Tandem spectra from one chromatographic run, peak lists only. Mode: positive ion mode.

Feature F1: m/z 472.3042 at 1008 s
56.978 Th / 12;
59.008 Th / 7;
61.992 Th / 9;
121.056 Th / 9;
123.132 Th / 14;
135.031 Th / 5;
163.084 Th / 12;
202.087 Th / 9;
285.208 Th / 6;
286.343 Th / 14;
287.256 Th / 48;
311.161 Th / 26;
332.382 Th / 24;
378.939 Th / 5;
389.210 Th / 100;
399.254 Th / 8;
417.159 Th / 16;
455.219 Th / 11

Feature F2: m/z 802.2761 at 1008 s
83.008 Th / 5;
95.107 Th / 7;
109.148 Th / 8;
123.128 Th / 7;
135.108 Th / 5;
182.112 Th / 21;
184.163 Th / 11;
201.124 Th / 5;
210.166 Th / 6;
228.115 Th / 18;
262.216 Th / 6;
263.172 Th / 6;
264.197 Th / 5;
280.312 Th / 8;
281.242 Th / 11;
288.221 Th / 16;
306.263 Th / 30;
324.273 Th / 100

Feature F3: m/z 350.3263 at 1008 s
57.039 Th / 22;
58.088 Th / 6;
66.960 Th / 7;
71.102 Th / 19;
81.094 Th / 14;
85.031 Th / 10;
89.045 Th / 59;
99.120 Th / 10;
111.078 Th / 7;
123.103 Th / 15;
133.054 Th / 24;
143.094 Th / 9;
151.053 Th / 52;
161.026 Th / 15;
171.011 Th / 25;
202.085 Th / 13;
290.208 Th / 10;
350.326 Th / 100

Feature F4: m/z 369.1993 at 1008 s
56.975 Th / 13;
69.067 Th / 12;
81.060 Th / 10;
106.105 Th / 77;
109.055 Th / 15;
123.112 Th / 18;
149.057 Th / 83;
150.024 Th / 55;
167.000 Th / 64;
168.031 Th / 41;
202.064 Th / 15;
282.126 Th / 16;
298.873 Th / 15;
299.232 Th / 19;
300.048 Th / 100;
313.172 Th / 12;
314.185 Th / 30;
328.139 Th / 13

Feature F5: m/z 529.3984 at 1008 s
86.059 Th / 5;
105.144 Th / 19;
184.098 Th / 100;
185.027 Th / 28;
347.278 Th / 3;
471.240 Th / 5;
512.427 Th / 22

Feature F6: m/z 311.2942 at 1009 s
54.974 Th / 8;
56.973 Th / 20;
67.023 Th / 6;
71.016 Th / 9;
73.024 Th / 18;
81.043 Th / 13;
85.086 Th / 9;
91.046 Th / 20;
95.027 Th / 17;
97.101 Th / 12;
109.088 Th / 12;
111.076 Th / 8;
123.098 Th / 10;
221.094 Th / 76;
225.142 Th / 45;
226.871 Th / 6;
239.013 Th / 100;
255.066 Th / 15

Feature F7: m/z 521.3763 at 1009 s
95.085 Th / 3;
104.118 Th / 19;
105.098 Th / 6;
159.032 Th / 48;
160.062 Th / 38;
161.048 Th / 35;
162.043 Th / 9;
184.074 Th / 30;
185.029 Th / 9;
265.178 Th / 3;
266.315 Th / 6;
268.257 Th / 3;
381.358 Th / 9;
382.413 Th / 53;
383.295 Th / 49;
384.284 Th / 100;
444.357 Th / 4;
503.357 Th / 6

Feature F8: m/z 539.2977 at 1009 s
87.056 Th / 2;
89.107 Th / 92;
133.131 Th / 100;
177.099 Th / 30;
195.143 Th / 2;
221.152 Th / 6;
239.163 Th / 7;
283.169 Th / 8;
327.172 Th / 82

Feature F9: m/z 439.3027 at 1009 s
70.886 Th / 16;
89.087 Th / 22;
95.081 Th / 22;
109.132 Th / 15;
121.056 Th / 23;
123.028 Th / 15;
133.035 Th / 30;
150.977 Th / 14;
154.985 Th / 27;
197.009 Th / 23;
215.160 Th / 15;
239.133 Th / 20;
267.220 Th / 66;
319.138 Th / 17;
327.153 Th / 18;
379.255 Th / 100;
403.333 Th / 20;
421.268 Th / 28

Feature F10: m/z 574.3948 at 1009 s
74.015 Th / 100;
75.008 Th / 16;
159.001 Th / 9;
160.045 Th / 2;
381.337 Th / 7;
382.282 Th / 8;
412.297 Th / 4

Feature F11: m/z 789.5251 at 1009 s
97.029 Th / 18;
157.027 Th / 17;
178.969 Th / 18;
184.047 Th / 59;
184.996 Th / 31;
200.202 Th / 18;
292.141 Th / 21;
293.176 Th / 25;
307.033 Th / 15;
328.127 Th / 16;
361.074 Th / 26;
447.293 Th / 100;
449.178 Th / 16;
538.630 Th / 14;
548.424 Th / 15;
634.452 Th / 15;
665.545 Th / 24;
691.950 Th / 23

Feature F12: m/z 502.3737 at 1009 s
56.975 Th / 4;
81.085 Th / 2;
95.130 Th / 4;
117.046 Th / 2;
158.976 Th / 68;
160.053 Th / 23;
248.216 Th / 3;
265.209 Th / 5;
266.193 Th / 10;
308.317 Th / 10;
381.345 Th / 17;
382.328 Th / 100

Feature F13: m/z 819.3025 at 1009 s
96.943 Th / 9;
147.002 Th / 9;
184.067 Th / 40;
228.141 Th / 37;
288.337 Th / 8;
289.062 Th / 9;
306.269 Th / 24;
307.376 Th / 36;
324.196 Th / 31;
325.231 Th / 100;
325.658 Th / 12;
381.209 Th / 9;
402.419 Th / 10;
421.374 Th / 8;
473.110 Th / 9;
523.139 Th / 11;
555.131 Th / 11;
646.209 Th / 9

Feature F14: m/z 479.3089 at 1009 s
88.998 Th / 100;
102.004 Th / 15;
123.158 Th / 13;
133.090 Th / 70;
148.944 Th / 7;
177.081 Th / 23;
202.099 Th / 22;
227.977 Th / 7;
239.020 Th / 11;
283.152 Th / 34;
284.157 Th / 8;
284.770 Th / 14;
301.045 Th / 7;
302.101 Th / 8;
338.161 Th / 9;
378.822 Th / 7;
443.300 Th / 8;
461.359 Th / 9

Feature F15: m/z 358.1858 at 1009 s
54.948 Th / 8;
73.020 Th / 4;
81.098 Th / 4;
91.025 Th / 3;
99.027 Th / 100;
100.057 Th / 46;
123.141 Th / 2;
165.096 Th / 4;
177.081 Th / 4;
225.122 Th / 2;
226.065 Th / 4;
269.176 Th / 4;
270.139 Th / 19;
285.063 Th / 2;
341.125 Th / 8

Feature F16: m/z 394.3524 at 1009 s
56.967 Th / 32;
70.989 Th / 25;
83.062 Th / 7;
85.084 Th / 21;
87.940 Th / 7;
89.019 Th / 98;
99.044 Th / 7;
124.051 Th / 8;
133.069 Th / 55;
150.989 Th / 6;
169.037 Th / 7;
177.181 Th / 12;
195.185 Th / 100;
202.079 Th / 6;
226.183 Th / 7;
338.129 Th / 18;
376.270 Th / 12;
377.276 Th / 25

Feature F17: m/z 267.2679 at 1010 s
55.015 Th / 41;
56.931 Th / 100;
66.967 Th / 28;
69.042 Th / 87;
71.017 Th / 51;
83.002 Th / 49;
95.013 Th / 81;
97.078 Th / 60;
99.054 Th / 36;
109.091 Th / 82;
111.058 Th / 33;
123.081 Th / 51;
135.108 Th / 27;
137.072 Th / 29;
197.105 Th / 29;
207.131 Th / 34;
211.022 Th / 44;
249.159 Th / 54

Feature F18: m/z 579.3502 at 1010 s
121.139 Th / 3;
123.063 Th / 7;
184.162 Th / 4;
195.013 Th / 12;
397.280 Th / 3;
411.094 Th / 100;
433.409 Th / 6;
449.297 Th / 2;
491.251 Th / 2;
526.487 Th / 2;
543.429 Th / 2;
561.217 Th / 3

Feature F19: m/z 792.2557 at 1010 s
68.878 Th / 9;
81.084 Th / 9;
82.969 Th / 8;
83.885 Th / 7;
95.114 Th / 9;
135.142 Th / 8;
184.169 Th / 34;
226.087 Th / 11;
236.268 Th / 11;
250.241 Th / 24;
252.211 Th / 100;
254.231 Th / 15;
270.211 Th / 60;
278.219 Th / 60;
296.120 Th / 11;
358.155 Th / 6;
489.946 Th / 6;
533.928 Th / 8

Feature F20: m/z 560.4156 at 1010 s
59.925 Th / 100;
60.933 Th / 14;
95.120 Th / 3;
133.104 Th / 3;
158.990 Th / 12;
183.877 Th / 3;
312.850 Th / 2;
381.301 Th / 9;
393.160 Th / 17;
473.094 Th / 2;
502.778 Th / 2;
543.446 Th / 5

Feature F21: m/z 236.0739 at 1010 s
55.997 Th / 6;
57.018 Th / 65;
58.075 Th / 15;
58.906 Th / 9;
71.050 Th / 7;
73.972 Th / 7;
95.071 Th / 54;
102.135 Th / 13;
104.096 Th / 23;
105.033 Th / 8;
123.091 Th / 12;
133.064 Th / 10;
141.004 Th / 49;
159.008 Th / 10;
178.967 Th / 19;
180.107 Th / 50;
208.058 Th / 11;
219.075 Th / 100

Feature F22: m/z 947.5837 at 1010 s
181.110 Th / 10;
234.277 Th / 10;
356.054 Th / 11;
360.001 Th / 14;
367.137 Th / 19;
403.352 Th / 16;
428.214 Th / 14;
463.303 Th / 27;
471.350 Th / 18;
518.486 Th / 15;
523.352 Th / 100;
523.825 Th / 20;
542.319 Th / 10;
582.690 Th / 12;
651.506 Th / 10;
797.390 Th / 11;
811.625 Th / 11;
885.378 Th / 14

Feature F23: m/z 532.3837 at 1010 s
119.130 Th / 17;
123.039 Th / 28;
148.998 Th / 33;
159.056 Th / 83;
160.042 Th / 17;
167.156 Th / 25;
183.927 Th / 16;
221.092 Th / 89;
225.004 Th / 62;
227.142 Th / 22;
239.149 Th / 100;
280.976 Th / 20;
299.054 Th / 51;
381.299 Th / 35;
382.296 Th / 73;
474.451 Th / 15;
477.169 Th / 16;
515.559 Th / 22

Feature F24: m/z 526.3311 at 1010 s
89.042 Th / 13;
133.028 Th / 14;
177.047 Th / 4;
184.093 Th / 7;
327.187 Th / 9;
366.278 Th / 8;
367.269 Th / 8;
368.304 Th / 10;
375.736 Th / 3;
382.359 Th / 4;
384.385 Th / 6;
404.223 Th / 4;
405.215 Th / 3;
406.270 Th / 9;
464.320 Th / 16;
465.294 Th / 17;
466.400 Th / 100;
473.357 Th / 3

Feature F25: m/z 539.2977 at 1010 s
87.045 Th / 3;
89.067 Th / 99;
90.119 Th / 17;
133.091 Th / 100;
134.128 Th / 29;
177.081 Th / 27;
178.104 Th / 9;
221.218 Th / 4;
222.117 Th / 2;
239.133 Th / 7;
283.210 Th / 6;
284.143 Th / 5;
327.246 Th / 44;
328.165 Th / 45

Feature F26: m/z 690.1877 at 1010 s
66.938 Th / 15;
69.034 Th / 6;
81.052 Th / 35;
83.077 Th / 10;
89.038 Th / 8;
95.088 Th / 100;
97.130 Th / 5;
98.061 Th / 10;
109.143 Th / 31;
149.003 Th / 5;
151.078 Th / 10;
166.084 Th / 5;
168.213 Th / 7;
183.991 Th / 70;
194.088 Th / 64;
212.182 Th / 76;
230.042 Th / 10;
690.183 Th / 9

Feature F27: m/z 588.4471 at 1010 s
85.040 Th / 2;
88.050 Th / 100;
89.102 Th / 37;
90.064 Th / 22;
133.089 Th / 6;
165.116 Th / 3;
231.036 Th / 27;
247.135 Th / 2;
265.252 Th / 5;
291.169 Th / 6;
381.364 Th / 21;
427.386 Th / 2;
441.463 Th / 4;
453.390 Th / 9

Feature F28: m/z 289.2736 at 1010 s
56.973 Th / 100;
71.046 Th / 69;
80.991 Th / 32;
85.060 Th / 53;
89.048 Th / 42;
94.921 Th / 47;
98.981 Th / 69;
107.054 Th / 48;
119.116 Th / 35;
121.070 Th / 76;
123.092 Th / 31;
147.165 Th / 29;
149.028 Th / 47;
161.048 Th / 27;
175.019 Th / 26;
187.188 Th / 36;
229.092 Th / 30;
271.189 Th / 50

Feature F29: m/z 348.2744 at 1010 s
57.002 Th / 51;
71.081 Th / 27;
80.954 Th / 30;
83.008 Th / 18;
85.111 Th / 21;
95.095 Th / 27;
97.094 Th / 26;
109.121 Th / 33;
119.132 Th / 22;
121.104 Th / 19;
123.064 Th / 34;
135.107 Th / 24;
147.060 Th / 100;
149.061 Th / 52;
181.002 Th / 24;
229.060 Th / 60;
289.128 Th / 38;
331.165 Th / 35

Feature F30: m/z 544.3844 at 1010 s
86.042 Th / 14;
103.087 Th / 12;
104.111 Th / 86;
105.132 Th / 27;
146.875 Th / 6;
164.958 Th / 6;
184.040 Th / 100;
185.091 Th / 22;
284.855 Th / 5;
299.272 Th / 14;
300.181 Th / 12;
307.025 Th / 5;
359.175 Th / 6;
397.258 Th / 13;
398.361 Th / 46;
485.171 Th / 6;
486.188 Th / 47;
527.327 Th / 27

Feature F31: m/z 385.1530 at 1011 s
57.062 Th / 7;
73.007 Th / 5;
91.103 Th / 5;
109.139 Th / 11;
139.102 Th / 12;
149.117 Th / 14;
151.057 Th / 14;
167.089 Th / 13;
195.129 Th / 100;
223.059 Th / 9;
225.066 Th / 15;
226.001 Th / 8;
226.982 Th / 29;
241.043 Th / 9;
298.988 Th / 7;
301.034 Th / 5;
327.191 Th / 17;
331.187 Th / 6

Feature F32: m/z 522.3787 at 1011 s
104.102 Th / 67;
159.026 Th / 5;
160.054 Th / 5;
161.045 Th / 7;
162.019 Th / 3;
184.103 Th / 100;
286.314 Th / 43;
339.280 Th / 3;
383.332 Th / 5;
384.317 Th / 3;
385.352 Th / 7;
445.271 Th / 2;
504.377 Th / 15

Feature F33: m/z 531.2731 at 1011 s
88.099 Th / 8;
104.068 Th / 72;
105.110 Th / 28;
119.044 Th / 100;
133.038 Th / 19;
167.907 Th / 3;
183.956 Th / 86;
185.107 Th / 29;
186.114 Th / 22;
235.136 Th / 2;
263.085 Th / 2;
348.259 Th / 2;
411.179 Th / 2;
470.286 Th / 22;
472.337 Th / 5;
475.253 Th / 20;
513.374 Th / 23;
513.791 Th / 4

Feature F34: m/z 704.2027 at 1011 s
69.063 Th / 4;
83.115 Th / 25;
95.077 Th / 28;
97.100 Th / 5;
101.040 Th / 3;
109.127 Th / 28;
123.108 Th / 6;
165.175 Th / 23;
183.128 Th / 7;
184.059 Th / 10;
208.166 Th / 4;
226.183 Th / 100;
226.786 Th / 2

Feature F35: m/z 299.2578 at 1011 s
57.012 Th / 100;
57.933 Th / 24;
62.016 Th / 24;
69.068 Th / 29;
70.956 Th / 42;
71.961 Th / 17;
81.054 Th / 21;
83.070 Th / 17;
84.061 Th / 10;
85.067 Th / 33;
86.095 Th / 40;
95.129 Th / 35;
96.087 Th / 16;
97.101 Th / 12;
123.093 Th / 21;
159.078 Th / 9;
254.250 Th / 12;
282.096 Th / 14

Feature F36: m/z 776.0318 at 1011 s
254.180 Th / 80;
256.260 Th / 33;
262.237 Th / 51;
280.144 Th / 71;
285.184 Th / 39;
356.795 Th / 57;
384.749 Th / 47;
426.676 Th / 53;
426.992 Th / 68;
441.751 Th / 72;
468.926 Th / 100;
483.756 Th / 49;
484.671 Th / 39;
511.044 Th / 75;
579.056 Th / 41;
591.644 Th / 47;
605.964 Th / 44;
715.945 Th / 69

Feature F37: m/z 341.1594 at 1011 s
54.927 Th / 20;
57.010 Th / 10;
57.959 Th / 9;
69.068 Th / 10;
72.989 Th / 100;
81.082 Th / 19;
83.040 Th / 12;
85.083 Th / 9;
90.983 Th / 87;
98.998 Th / 98;
102.119 Th / 11;
109.044 Th / 10;
123.102 Th / 12;
283.239 Th / 9;
284.356 Th / 16;
285.231 Th / 27;
323.226 Th / 13;
324.976 Th / 31

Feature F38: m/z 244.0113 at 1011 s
54.903 Th / 79;
56.895 Th / 8;
72.977 Th / 26;
83.058 Th / 100;
84.928 Th / 7;
103.017 Th / 5;
111.985 Th / 12;
114.095 Th / 5;
129.966 Th / 9;
132.021 Th / 8;
141.068 Th / 5;
143.964 Th / 8;
157.927 Th / 5;
159.946 Th / 30;
188.139 Th / 9;
215.987 Th / 15;
225.994 Th / 7;
233.962 Th / 8

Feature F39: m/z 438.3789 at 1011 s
57.018 Th / 13;
71.032 Th / 9;
80.948 Th / 5;
88.117 Th / 7;
111.141 Th / 5;
123.054 Th / 7;
133.096 Th / 100;
151.000 Th / 11;
177.026 Th / 10;
195.125 Th / 8;
239.128 Th / 68;
245.209 Th / 6;
266.278 Th / 74;
284.225 Th / 33;
364.279 Th / 6;
378.304 Th / 10;
420.276 Th / 31;
421.071 Th / 6

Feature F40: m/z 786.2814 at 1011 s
70.995 Th / 4;
81.083 Th / 9;
83.115 Th / 8;
86.097 Th / 5;
95.117 Th / 22;
98.053 Th / 7;
123.059 Th / 6;
133.104 Th / 3;
154.142 Th / 4;
168.041 Th / 6;
183.986 Th / 100;
184.947 Th / 3;
206.080 Th / 3;
208.088 Th / 6;
264.255 Th / 3;
280.204 Th / 3;
290.273 Th / 18;
308.329 Th / 59

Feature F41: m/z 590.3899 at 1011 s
71.013 Th / 3;
88.111 Th / 100;
88.976 Th / 32;
90.077 Th / 26;
133.055 Th / 5;
165.027 Th / 3;
184.107 Th / 2;
231.115 Th / 25;
247.138 Th / 2;
291.172 Th / 6;
381.318 Th / 15;
427.397 Th / 3;
441.288 Th / 4;
453.443 Th / 7

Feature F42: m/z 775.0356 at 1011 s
123.132 Th / 52;
184.107 Th / 43;
202.181 Th / 46;
216.163 Th / 29;
238.990 Th / 37;
240.145 Th / 43;
252.179 Th / 99;
253.140 Th / 100;
285.080 Th / 29;
383.821 Th / 57;
397.741 Th / 34;
425.868 Th / 56;
426.280 Th / 32;
467.872 Th / 49;
510.054 Th / 36;
513.758 Th / 27;
605.060 Th / 28;
714.930 Th / 67

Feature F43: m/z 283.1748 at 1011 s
54.980 Th / 19;
57.022 Th / 25;
69.068 Th / 18;
71.101 Th / 14;
81.041 Th / 10;
83.106 Th / 16;
85.100 Th / 9;
88.105 Th / 39;
97.126 Th / 18;
107.138 Th / 7;
109.118 Th / 8;
111.112 Th / 8;
121.092 Th / 16;
135.138 Th / 11;
142.081 Th / 100;
147.082 Th / 7;
149.123 Th / 9;
163.100 Th / 7

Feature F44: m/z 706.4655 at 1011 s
81.015 Th / 4;
84.070 Th / 2;
86.038 Th / 100;
102.034 Th / 2;
166.078 Th / 2;
168.184 Th / 11;
184.050 Th / 98;
185.016 Th / 16;
210.093 Th / 6;
211.098 Th / 4;
283.135 Th / 3;
286.187 Th / 3;
340.291 Th / 76;
365.174 Th / 3;
366.369 Th / 7;
422.481 Th / 5;
451.303 Th / 16;
540.527 Th / 3

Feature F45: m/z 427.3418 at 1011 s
56.945 Th / 11;
69.057 Th / 2;
71.043 Th / 14;
81.048 Th / 4;
95.076 Th / 3;
97.075 Th / 4;
111.039 Th / 4;
121.141 Th / 12;
139.119 Th / 31;
149.065 Th / 4;
157.153 Th / 2;
185.122 Th / 27;
203.164 Th / 100;
367.290 Th / 3

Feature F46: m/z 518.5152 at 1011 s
111.899 Th / 3;
138.132 Th / 2;
158.900 Th / 15;
159.807 Th / 100;
248.278 Th / 4;
266.296 Th / 9;
381.082 Th / 47;
381.727 Th / 91;
441.381 Th / 15

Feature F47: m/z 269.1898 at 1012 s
54.941 Th / 38;
56.992 Th / 16;
69.009 Th / 12;
70.983 Th / 6;
81.085 Th / 9;
83.051 Th / 12;
85.051 Th / 6;
94.990 Th / 5;
97.082 Th / 9;
99.048 Th / 100;
107.074 Th / 6;
109.068 Th / 6;
121.050 Th / 6;
123.063 Th / 6;
149.120 Th / 6;
209.048 Th / 7;
213.222 Th / 8;
251.083 Th / 9

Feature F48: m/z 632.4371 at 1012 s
69.025 Th / 4;
71.911 Th / 5;
83.039 Th / 4;
84.938 Th / 6;
86.105 Th / 10;
90.044 Th / 62;
102.070 Th / 10;
132.048 Th / 100;
133.158 Th / 4;
184.077 Th / 68;
211.875 Th / 4;
250.092 Th / 5;
430.339 Th / 4;
441.323 Th / 8;
469.299 Th / 4;
491.330 Th / 5;
589.578 Th / 4;
597.496 Th / 6

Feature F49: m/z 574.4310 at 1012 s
74.025 Th / 100;
75.013 Th / 21;
76.006 Th / 14;
102.089 Th / 14;
104.127 Th / 7;
109.057 Th / 8;
123.130 Th / 4;
159.036 Th / 15;
159.941 Th / 4;
160.916 Th / 3;
184.043 Th / 8;
202.178 Th / 3;
229.248 Th / 7;
362.285 Th / 8;
382.330 Th / 5;
383.253 Th / 11;
413.294 Th / 3;
459.324 Th / 5

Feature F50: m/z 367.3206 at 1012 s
54.922 Th / 6;
56.946 Th / 17;
67.015 Th / 8;
69.037 Th / 14;
71.104 Th / 6;
81.051 Th / 14;
83.079 Th / 15;
84.995 Th / 7;
97.116 Th / 16;
110.993 Th / 10;
123.140 Th / 9;
135.126 Th / 6;
197.074 Th / 95;
244.043 Th / 9;
255.137 Th / 30;
293.338 Th / 8;
311.223 Th / 100;
349.234 Th / 14

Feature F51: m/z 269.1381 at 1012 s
45.980 Th / 6;
54.982 Th / 13;
55.941 Th / 4;
57.054 Th / 100;
68.974 Th / 6;
71.080 Th / 79;
82.090 Th / 2;
83.053 Th / 3;
85.107 Th / 33;
99.053 Th / 40;
100.095 Th / 23;
158.076 Th / 22;
173.976 Th / 3;
228.177 Th / 3;
252.124 Th / 2

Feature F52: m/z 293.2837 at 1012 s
56.969 Th / 35;
58.954 Th / 18;
69.022 Th / 23;
70.964 Th / 21;
80.992 Th / 19;
83.104 Th / 27;
85.035 Th / 16;
95.096 Th / 35;
97.091 Th / 23;
101.035 Th / 55;
109.132 Th / 28;
111.152 Th / 25;
121.080 Th / 15;
123.060 Th / 100;
135.102 Th / 17;
149.005 Th / 61;
237.160 Th / 15;
275.136 Th / 19

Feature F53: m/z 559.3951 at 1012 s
58.953 Th / 12;
59.999 Th / 100;
61.019 Th / 14;
102.041 Th / 4;
123.086 Th / 2;
159.011 Th / 16;
195.017 Th / 2;
237.037 Th / 2;
381.274 Th / 11;
393.130 Th / 9;
425.263 Th / 2;
525.564 Th / 2;
543.315 Th / 4

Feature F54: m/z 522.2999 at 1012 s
86.108 Th / 6;
159.039 Th / 4;
160.040 Th / 4;
161.023 Th / 4;
162.016 Th / 2;
184.111 Th / 100;
258.079 Th / 2;
286.288 Th / 58;
339.343 Th / 3;
383.340 Th / 3;
385.400 Th / 4;
504.368 Th / 16

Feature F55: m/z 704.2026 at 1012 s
80.959 Th / 23;
81.952 Th / 14;
82.995 Th / 43;
95.053 Th / 54;
96.047 Th / 18;
110.012 Th / 13;
122.918 Th / 12;
165.032 Th / 12;
166.116 Th / 35;
183.045 Th / 12;
183.971 Th / 73;
185.026 Th / 20;
226.219 Th / 90;
227.190 Th / 100;
280.100 Th / 11;
463.418 Th / 16;
523.312 Th / 53;
681.804 Th / 12

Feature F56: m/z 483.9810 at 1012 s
81.011 Th / 20;
84.097 Th / 26;
102.091 Th / 42;
123.029 Th / 81;
184.016 Th / 38;
202.021 Th / 90;
216.155 Th / 52;
284.142 Th / 39;
284.788 Th / 100;
285.296 Th / 44;
334.695 Th / 50;
335.200 Th / 36;
340.308 Th / 15;
371.658 Th / 42;
391.750 Th / 15;
392.218 Th / 24;
399.950 Th / 17;
450.289 Th / 20

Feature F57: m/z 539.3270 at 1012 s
57.055 Th / 3;
85.039 Th / 3;
106.979 Th / 4;
121.008 Th / 3;
123.098 Th / 3;
159.000 Th / 4;
184.046 Th / 3;
268.137 Th / 2;
286.261 Th / 100;
299.096 Th / 5;
300.118 Th / 3;
301.096 Th / 6;
302.116 Th / 3;
339.292 Th / 4;
479.421 Th / 8;
485.274 Th / 3;
521.277 Th / 4;
522.316 Th / 46

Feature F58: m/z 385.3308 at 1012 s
73.043 Th / 17;
81.079 Th / 5;
83.114 Th / 5;
91.052 Th / 15;
97.075 Th / 5;
99.034 Th / 11;
102.136 Th / 4;
123.084 Th / 6;
148.977 Th / 22;
167.045 Th / 15;
221.090 Th / 38;
225.043 Th / 100;
226.966 Th / 17;
239.069 Th / 44;
293.275 Th / 5;
295.132 Th / 13;
299.019 Th / 25;
367.301 Th / 8

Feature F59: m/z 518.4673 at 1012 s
82.059 Th / 2;
123.871 Th / 3;
159.145 Th / 62;
265.820 Th / 25;
381.100 Th / 55;
381.684 Th / 100;
441.343 Th / 14

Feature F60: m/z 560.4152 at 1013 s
59.968 Th / 100;
60.960 Th / 35;
61.958 Th / 75;
86.109 Th / 13;
104.085 Th / 19;
158.904 Th / 11;
159.833 Th / 15;
299.096 Th / 15;
334.197 Th / 14;
382.345 Th / 35;
392.959 Th / 15;
394.189 Th / 13;
411.257 Th / 10;
460.155 Th / 12;
488.351 Th / 13;
526.521 Th / 23;
527.367 Th / 15;
544.345 Th / 11

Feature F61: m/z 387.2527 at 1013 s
72.966 Th / 8;
91.089 Th / 7;
109.069 Th / 10;
139.092 Th / 9;
149.123 Th / 19;
151.077 Th / 13;
167.039 Th / 14;
195.114 Th / 100;
221.164 Th / 6;
223.057 Th / 10;
225.041 Th / 23;
226.041 Th / 9;
227.005 Th / 27;
240.952 Th / 12;
299.030 Th / 6;
301.073 Th / 9;
327.289 Th / 23;
331.175 Th / 12

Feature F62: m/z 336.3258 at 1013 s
57.049 Th / 44;
66.983 Th / 32;
69.047 Th / 61;
71.045 Th / 33;
83.092 Th / 66;
85.068 Th / 30;
95.122 Th / 89;
109.112 Th / 68;
121.125 Th / 33;
123.104 Th / 72;
133.081 Th / 29;
135.082 Th / 34;
137.154 Th / 27;
148.979 Th / 49;
151.051 Th / 39;
202.167 Th / 22;
301.273 Th / 53;
319.265 Th / 100

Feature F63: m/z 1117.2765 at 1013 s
159.083 Th / 11;
414.839 Th / 11;
426.722 Th / 47;
427.114 Th / 10;
467.842 Th / 9;
468.750 Th / 42;
469.114 Th / 12;
483.789 Th / 23;
510.486 Th / 12;
510.971 Th / 59;
524.906 Th / 11;
525.970 Th / 60;
539.901 Th / 14;
552.165 Th / 8;
553.027 Th / 100;
633.996 Th / 10;
634.670 Th / 52;
634.975 Th / 47

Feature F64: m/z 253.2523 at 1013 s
54.933 Th / 25;
57.030 Th / 97;
67.049 Th / 36;
68.960 Th / 55;
71.044 Th / 100;
81.080 Th / 61;
83.112 Th / 40;
84.992 Th / 34;
95.084 Th / 70;
97.134 Th / 50;
98.998 Th / 37;
123.088 Th / 35;
141.007 Th / 43;
155.050 Th / 15;
179.117 Th / 19;
197.094 Th / 67;
211.012 Th / 16;
235.189 Th / 18

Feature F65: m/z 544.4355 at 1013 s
67.008 Th / 5;
70.956 Th / 3;
86.078 Th / 11;
88.947 Th / 3;
95.101 Th / 3;
102.142 Th / 14;
104.114 Th / 100;
113.071 Th / 4;
133.051 Th / 3;
146.895 Th / 5;
184.025 Th / 85;
285.192 Th / 3;
299.088 Th / 10;
339.340 Th / 3;
397.361 Th / 24;
485.308 Th / 64;
504.460 Th / 3;
526.288 Th / 10

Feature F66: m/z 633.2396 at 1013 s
86.077 Th / 10;
89.947 Th / 15;
132.112 Th / 8;
133.052 Th / 100;
183.951 Th / 17;
202.090 Th / 9;
354.891 Th / 10;
382.796 Th / 12;
424.779 Th / 7;
426.250 Th / 8;
466.825 Th / 11;
489.461 Th / 7;
508.738 Th / 13;
523.903 Th / 16;
524.272 Th / 10;
548.324 Th / 9;
551.037 Th / 21;
615.407 Th / 13

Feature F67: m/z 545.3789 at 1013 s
104.105 Th / 13;
146.954 Th / 50;
184.062 Th / 11;
341.331 Th / 48;
487.325 Th / 100

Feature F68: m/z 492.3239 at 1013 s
83.063 Th / 6;
88.030 Th / 6;
102.133 Th / 39;
123.128 Th / 7;
146.960 Th / 10;
201.962 Th / 10;
284.772 Th / 10;
285.308 Th / 11;
307.313 Th / 15;
346.351 Th / 20;
363.215 Th / 100;
385.200 Th / 12;
392.212 Th / 17;
419.290 Th / 55;
439.417 Th / 7;
457.310 Th / 8;
474.281 Th / 14;
475.330 Th / 15

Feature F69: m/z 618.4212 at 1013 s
75.955 Th / 49;
88.069 Th / 32;
95.131 Th / 30;
97.081 Th / 17;
101.049 Th / 24;
104.104 Th / 27;
115.996 Th / 20;
118.047 Th / 98;
184.092 Th / 100;
213.080 Th / 59;
313.187 Th / 23;
359.201 Th / 20;
411.250 Th / 18;
413.302 Th / 17;
427.371 Th / 28;
455.281 Th / 93;
478.218 Th / 21;
600.470 Th / 36

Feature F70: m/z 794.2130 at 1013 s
81.024 Th / 30;
86.085 Th / 34;
95.059 Th / 65;
97.106 Th / 23;
112.074 Th / 29;
122.924 Th / 18;
161.103 Th / 25;
184.068 Th / 80;
185.140 Th / 28;
212.931 Th / 25;
238.025 Th / 18;
254.196 Th / 35;
316.142 Th / 100;
355.113 Th / 30;
465.280 Th / 22;
490.149 Th / 38;
636.220 Th / 28;
723.442 Th / 56

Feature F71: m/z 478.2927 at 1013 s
149.010 Th / 48;
151.046 Th / 21;
167.005 Th / 30;
221.029 Th / 44;
221.986 Th / 16;
223.043 Th / 43;
225.062 Th / 45;
226.963 Th / 59;
239.058 Th / 62;
240.114 Th / 21;
241.069 Th / 58;
294.987 Th / 27;
297.057 Th / 51;
299.006 Th / 39;
301.078 Th / 57;
337.260 Th / 55;
371.102 Th / 100;
383.268 Th / 21

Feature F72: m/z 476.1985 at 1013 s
89.071 Th / 100;
102.060 Th / 24;
123.035 Th / 43;
133.072 Th / 96;
176.998 Th / 22;
184.217 Th / 17;
202.160 Th / 40;
224.977 Th / 15;
226.971 Th / 21;
283.157 Th / 29;
285.145 Th / 23;
297.088 Th / 17;
334.707 Th / 30;
367.306 Th / 22;
372.091 Th / 23;
419.424 Th / 23;
443.314 Th / 15;
461.281 Th / 13

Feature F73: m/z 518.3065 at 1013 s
117.931 Th / 7;
158.927 Th / 40;
381.107 Th / 58;
381.651 Th / 100;
441.337 Th / 13;
459.272 Th / 3

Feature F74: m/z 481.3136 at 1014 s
56.965 Th / 3;
71.015 Th / 2;
86.014 Th / 4;
88.070 Th / 4;
89.033 Th / 13;
102.137 Th / 3;
104.083 Th / 100;
124.973 Th / 2;
133.048 Th / 13;
177.135 Th / 4;
184.081 Th / 20;
283.186 Th / 16;
366.271 Th / 2;
421.317 Th / 2;
422.356 Th / 28;
464.232 Th / 3

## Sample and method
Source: Homo sapiens
Instrument: Orbitrap Eclipse
Study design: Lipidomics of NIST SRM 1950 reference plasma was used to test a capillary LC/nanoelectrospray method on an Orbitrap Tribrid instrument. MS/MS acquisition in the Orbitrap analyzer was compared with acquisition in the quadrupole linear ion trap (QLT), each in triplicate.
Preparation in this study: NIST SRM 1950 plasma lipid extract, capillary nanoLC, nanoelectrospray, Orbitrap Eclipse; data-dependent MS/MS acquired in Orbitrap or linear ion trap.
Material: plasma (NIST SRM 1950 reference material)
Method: MS/MS in quadrupole linear ion trap
Title: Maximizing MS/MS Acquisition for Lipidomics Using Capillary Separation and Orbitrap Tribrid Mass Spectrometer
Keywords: lipidomics, nanoLC, tribrid instrument
